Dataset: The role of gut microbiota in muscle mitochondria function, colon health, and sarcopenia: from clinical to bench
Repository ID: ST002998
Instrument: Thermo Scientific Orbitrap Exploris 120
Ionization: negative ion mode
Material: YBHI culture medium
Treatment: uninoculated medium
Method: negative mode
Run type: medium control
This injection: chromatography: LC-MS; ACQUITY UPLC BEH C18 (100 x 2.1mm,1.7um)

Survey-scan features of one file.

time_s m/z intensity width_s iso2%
9 283.3 3.7e5 9 -
14 265.1 1.6e6 2 -
14 277.0 9.5e5 3 -
14 489.3 5.4e5 3 -
14 285.1 3.1e5 3 -
14 231.0 2.7e6 3 -
14 377.1 2.2e6 3 -
14 291.1 2.1e6 3 -
14 309.2 1.3e6 5 -
14 259.0 7.1e5 3 -
14 245.0 5.9e5 3 -
14 191.0 5.2e5 3 -
14 267.1 4.2e5 3 -
14 272.0 3.8e5 3 -
14 273.0 3.6e5 4 -
14 257.0 3.2e5 3 -
14 145.0 2.3e5 4 -
14 109.0 2.0e5 5 -
14 271.0 1.9e5 3 -
14 305.0 1.7e5 5 -
15 294.1 2.7e6 3 -
15 158.9 2.4e6 3 -
15 186.0 1.6e6 3 -
15 153.0 1.2e6 3 -
15 289.0 1.2e6 2 -
15 315.0 1.0e6 3 -
15 266.2 9.6e5 3 -
15 353.2 7.7e5 3 -
15 107.1 7.5e5 3 -
15 229.0 7.0e5 3 -
15 329.0 6.4e5 3 -
15 473.3 6.4e5 2 -
15 337.2 5.8e5 7 -
15 351.1 5.7e5 3 -
15 80.0 4.9e5 3 -
15 397.2 4.5e5 5 -
15 160.9 3.9e5 3 -
15 250.1 3.9e5 3 -
15 421.2 3.9e5 3 -
15 381.2 3.0e5 3 -
15 393.1 2.9e5 4 -
15 275.0 2.3e5 3 -
15 367.1 1.4e5 4 -
16 230.0 1.7e6 4 -
16 215.0 1.4e6 4 -
16 307.1 9.4e5 3 -
16 185.0 9.0e5 6 -
16 407.2 3.1e5 3 -
16 393.2 2.9e5 4 -
16 251.0 2.1e5 4 -
16 323.1 1.0e6 3 -
16 331.0 7.7e5 2 -
16 224.1 7.6e5 7 -
16 233.0 6.6e5 4 -
17 223.0 2.5e6 3 -
17 165.0 2.5e6 3 -
17 337.0 2.2e6 3 -
17 351.2 1.2e6 2 -
17 396.2 9.1e5 3 -
17 281.0 7.7e5 3 -
17 91.0 6.6e5 5 -
17 253.0 5.4e5 4 -
17 223.1 5.1e5 4 -
17 225.0 2.6e5 3 -
18 374.2 2.0e6 2 -
18 194.0 1.0e6 3 -
18 128.9 9.5e5 3 -
18 336.3 9.3e5 2 -
18 202.0 6.1e5 3 -
18 434.3 5.1e5 2 -
18 211.1 5.0e5 3 -
18 81.0 5.0e5 3 -
18 260.0 3.0e5 3 -
18 373.0 2.6e5 3 -
18 447.1 1.8e5 4 -
18 371.1 1.4e5 5 -
18 258.0 3.0e6 3 -
18 128.1 2.8e6 3 -
18 417.3 2.1e6 3 -
18 389.3 1.9e6 3 -
18 473.2 1.5e6 3 -
18 85.0 1.4e6 3 -
18 237.1 9.2e5 3 -
18 204.0 7.8e5 3 -
18 209.1 7.4e5 3 -
18 247.0 5.8e5 3 -
18 177.1 5.4e5 2 -
18 274.0 4.9e5 7 -
18 543.3 4.1e5 2 -
18 279.0 3.5e5 3 -
18 305.2 3.5e5 5 -
18 335.1 3.2e5 3 -
18 356.0 1.5e5 6 -
19 263.0 1.6e6 3 -
19 135.0 1.1e6 3 -
19 163.0 7.6e5 5 -
19 125.0 6.9e5 3 -
19 207.0 5.2e5 3 -
19 195.0 3.8e5 5 -
19 176.1 2.5e5 3 -
19 118.0 2.3e5 5 -
20 180.1 2.9e6 3 -
20 184.1 2.8e6 2 -
20 155.1 2.7e6 4 -
20 290.2 2.5e6 2 -
20 198.2 2.3e6 2 -
20 151.0 2.3e6 3 -
20 172.1 2.2e6 3 -
20 149.0 2.2e6 3 -
20 227.2 2.0e6 2 -
20 253.2 1.9e6 2 -
20 279.2 1.9e6 2 -
20 174.1 1.7e6 3 -
20 262.1 1.7e6 3 -
20 214.1 1.4e6 3 -
20 164.1 1.3e6 5 -
20 197.1 1.2e6 2 -
20 206.1 1.2e6 3 -
20 181.1 1.2e6 4 -
20 131.1 1.1e6 3 -
20 193.1 1.0e6 3 -
20 278.1 1.0e6 3 -
20 248.1 9.5e5 3 -
20 292.1 8.4e5 3 -
20 379.2 8.3e5 3 -
20 190.1 8.2e5 9 -
20 347.1 7.0e5 3 -
20 400.2 6.8e5 2 -
20 333.1 6.7e5 3 -
20 570.5 6.7e5 2 -
20 175.0 6.1e5 3 -
20 107.1 5.7e5 4 -
20 208.1 5.6e5 3 -
20 269.2 4.8e5 3 -
20 221.1 4.4e5 3 -
20 236.1 4.2e5 2 -
20 327.2 3.8e5 3 -
20 238.1 3.6e5 5 -
20 296.1 3.5e5 3 -
20 246.1 3.2e5 3 -
20 251.1 3.1e5 2 -
20 271.1 3.1e5 3 -
20 216.1 3.0e5 3 -
20 368.2 2.4e5 3 -
20 282.1 2.9e6 3 -
20 200.1 2.6e6 5 -
20 298.2 1.8e6 3 -
20 225.2 1.7e6 4 30
20 234.1 1.4e6 3 -
20 156.1 1.3e6 4 -
20 299.2 1.2e6 4 -
20 284.1 1.1e6 5 -
20 178.1 1.0e6 3 -
20 269.1 7.4e5 3 -
20 140.0 6.8e5 3 -
20 356.2 6.7e5 3 -
20 310.1 4.6e5 3 -
20 332.1 4.4e5 3 -
20 343.2 4.3e5 3 -
20 453.2 3.7e5 3 -
20 376.2 3.7e5 4 -
20 267.0 3.6e5 3 -
20 329.2 2.8e5 3 -
20 404.2 2.6e5 4 -
20 252.1 2.5e5 3 -
20 410.2 2.5e5 3 -
20 377.2 2.2e5 2 -
21 195.9 2.6e6 3 -
21 210.0 8.0e5 3 -
22 348.1 1.1e6 3 -
22 535.3 9.2e5 3 -
22 428.2 4.8e5 4 -
22 569.2 4.0e5 2 -
22 109.0 2.7e5 5 -
22 341.1 1.1e6 4 -
22 281.1 5.0e5 3 -
22 553.2 2.9e5 3 -
23 169.1 2.0e6 7 -
24 145.0 2.0e6 3 -
24 137.0 1.6e6 6 -
24 315.1 1.4e6 3 -
25 313.2 2.1e6 3 -
25 114.0 1.9e6 5 -
25 264.0 1.3e6 3 -
25 206.1 1.0e6 2 -
25 168.0 7.2e5 3 -
25 184.0 5.1e5 3 -
26 253.2 3.0e6 2 -
26 232.0 2.9e6 3 -
26 379.3 1.9e6 2 -
26 124.0 1.6e6 3 -
26 148.0 1.4e6 3 -
26 178.1 1.3e6 3 -
26 356.1 1.2e6 4 -
26 543.4 1.1e6 2 -
26 337.2 1.0e6 3 -
26 188.0 9.6e5 3 -
26 165.0 9.5e5 9 -
26 389.1 8.5e5 3 -
26 400.2 8.2e5 3 -
